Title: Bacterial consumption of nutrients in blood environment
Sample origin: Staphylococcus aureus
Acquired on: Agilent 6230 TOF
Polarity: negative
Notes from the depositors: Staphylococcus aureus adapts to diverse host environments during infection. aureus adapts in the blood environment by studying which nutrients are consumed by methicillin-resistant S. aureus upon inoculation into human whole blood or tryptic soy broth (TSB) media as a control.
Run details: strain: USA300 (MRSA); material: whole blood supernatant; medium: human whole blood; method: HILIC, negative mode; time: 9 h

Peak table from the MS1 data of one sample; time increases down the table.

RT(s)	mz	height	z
422	1088.765	8.4e3	-
422	606.871	6.9e3	-
423	1164.742	1.1e4	-
424	782.829	1.5e4	-
424	1028.768	1.4e4	-
424	469.902	7.1e3	-
425	182.984	6.1e3	-
426	850.816	1.3e4	1
426	1096.755	1.1e4	-
426	884.804	9.8e3	1
426	952.792	8.7e3	-
426	538.883	7.6e3	-
426	1022.760	6.3e3	-
427	1038.017	6.0e3	-
428	892.793	2.2e4	1
428	960.780	1.8e4	-
428	638.853	9.9e3	-
428	605.876	9.2e3	-
429	1062.750	7.3e3	-
430	537.889	8.5e3	-
430	218.938	8.1e3	-
430	1037.991	7.9e3	-
430	1172.724	6.1e3	1
431	646.855	1.2e4	-
431	1138.738	8.3e3	-
431	826.816	6.3e3	-
432	1104.737	6.9e3	1
432	111.857	6.9e3	-
434	470.896	6.9e3	-
435	706.846	1.4e4	-
435	748.827	1.0e4	2
435	926.774	9.5e3	1
435	978.781	7.6e3	-
435	1070.748	7.5e3	-
435	1130.740	7.3e3	-
435	622.859	6.8e3	-
435	961.784	6.0e3	-
436	1002.762	8.6e3	-
437	816.816	1.0e4	-
437	1023.763	6.2e3	-
438	934.776	9.3e3	-
438	994.763	8.4e3	-
439	826.806	6.3e3	-
441	1146.713	7.0e3	-
442	824.806	3.0e4	-
442	680.839	1.0e4	-
442	858.780	9.6e3	-
444	1112.729	9.9e3	-
445	689.836	1.0e4	-
446	900.775	8.5e3	-
446	111.863	7.1e3	-
449	218.939	7.2e3	-
450	1180.718	9.1e3	-
451	976.755	1.5e4	-
451	181.978	8.8e3	-
451	968.764	7.0e3	-
451	197.957	6.0e3	-
453	758.821	7.8e3	-
457	1044.742	1.2e4	-
457	622.845	1.0e4	-
458	1128.704	8.4e3	-
459	706.816	8.6e3	-
462	112.040	7.0e3	-
462	1078.725	7.0e3	-
462	1121.718	6.5e3	-
463	832.787	8.8e3	-
463	111.860	7.3e3	-
464	825.810	7.8e3	-
464	1010.739	7.4e3	-
465	690.833	9.1e3	-
465	757.823	8.9e3	-
465	469.905	7.2e3	-
465	1086.724	6.7e3	-
465	977.757	6.3e3	-
466	950.752	7.6e3	-
467	984.735	6.5e3	-
469	1120.712	7.7e3	-
471	866.789	1.0e4	-
471	874.764	7.6e3	-
474	1188.694	6.3e3	-
475	1196.691	7.6e3	-
475	909.771	6.9e3	1
475	553.863	6.0e3	-
476	1154.710	6.4e3	1
477	111.847	6.7e3	-
480	730.815	1.3e4	-
480	722.816	9.8e3	1
480	968.751	6.0e3	-
482	840.780	2.4e4	-
482	526.856	7.2e3	-
483	798.802	1.1e4	-
483	317.951	6.6e3	-
484	790.803	9.9e3	1
484	621.850	8.0e3	-
484	1038.010	7.1e3	-
485	662.828	1.1e4	-
485	212.918	6.9e3	-
485	90.130	6.2e3	-
486	908.768	1.8e4	-
486	1018.739	7.0e3	-
488	654.832	8.3e3	-
488	612.839	6.5e3	-
489	1144.683	6.9e3	-
490	402.909	7.1e3	-
492	1060.717	9.7e3	1
492	942.755	7.5e3	-
495	992.730	1.1e4	-
495	841.784	7.5e3	-
495	1052.724	6.9e3	-
495	1094.708	6.6e3	-
496	774.803	8.7e3	-
496	1026.712	6.8e3	-
498	594.843	9.0e3	-
498	764.799	8.9e3	-
498	748.810	7.2e3	-
498	1102.702	5.9e3	-
499	772.793	2.8e4	1
499	1038.001	7.7e3	-
500	302.001	6.7e3	-
503	882.764	8.3e3	1
503	1038.016	6.8e3	-
505	924.742	1.4e4	-
505	705.810	8.5e3	-
505	806.779	7.8e3	-
505	458.868	7.0e3	-
505	339.226	6.7e3	-
505	942.743	6.4e3	-
506	790.776	8.6e3	-
508	746.790	1.2e4	1
510	554.858	8.7e3	-
510	916.748	6.6e3	-
512	942.711	6.5e3	-
513	704.805	2.9e4	-
513	1022.702	7.6e3	-
514	1076.695	7.3e3	-
514	182.986	7.1e3	-
514	738.794	6.9e3	-
514	848.755	6.1e3	-
515	940.663	1.6e4	-
515	814.777	1.1e4	-
515	334.922	6.9e3	-
517	939.635	2.4e4	-
517	941.652	1.1e4	-
517	1119.707	6.8e3	-
518	181.976	1.1e4	-
519	145.971	7.7e3	-
519	232.027	6.4e3	-
521	898.739	7.6e3	-
523	942.708	6.1e3	-
524	86.986	1.2e4	-
524	144.922	8.1e3	-
524	254.905	7.4e3	-
524	780.769	6.4e3	-
525	486.869	7.9e3	-
525	848.750	6.0e3	-
526	696.804	7.3e3	-
527	136.985	1.2e4	-
527	334.923	7.1e3	-
528	1021.634	1.1e4	-
529	636.818	2.9e4	-
529	856.755	1.7e4	-
529	678.803	9.5e3	-
529	570.832	9.4e3	-
529	1008.705	8.4e3	1
529	654.816	7.1e3	-
530	178.840	8.4e3	-
530	830.752	7.7e3	1
530	390.881	6.5e3	-
530	764.780	6.4e3	-
530	696.796	6.3e3	-
531	789.772	7.1e3	-
531	220.936	6.4e3	-
531	1092.667	6.0e3	-
532	638.823	9.3e3	-
532	762.765	9.3e3	-
532	780.760	6.3e3	-
533	610.817	8.4e3	-
535	1024.681	8.9e3	1
535	694.779	8.4e3	-
536	197.960	1.5e4	-
536	670.790	7.5e3	-
536	474.841	7.2e3	-
536	322.893	7.1e3	-
536	712.781	6.9e3	-
537	542.830	7.4e3	-
537	637.825	6.4e3	-
538	218.933	2.5e4	-
538	788.767	2.0e4	-
538	872.729	1.3e4	1
538	806.751	7.1e3	-
538	846.724	7.1e3	-
538	265.939	7.0e3	-
539	568.831	3.0e4	-
539	720.779	2.3e4	1
539	212.957	1.1e4	-
539	266.933	9.6e3	-
539	738.772	7.6e3	-
539	914.713	6.3e3	-
539	780.742	6.3e3	-
539	1108.634	6.1e3	-
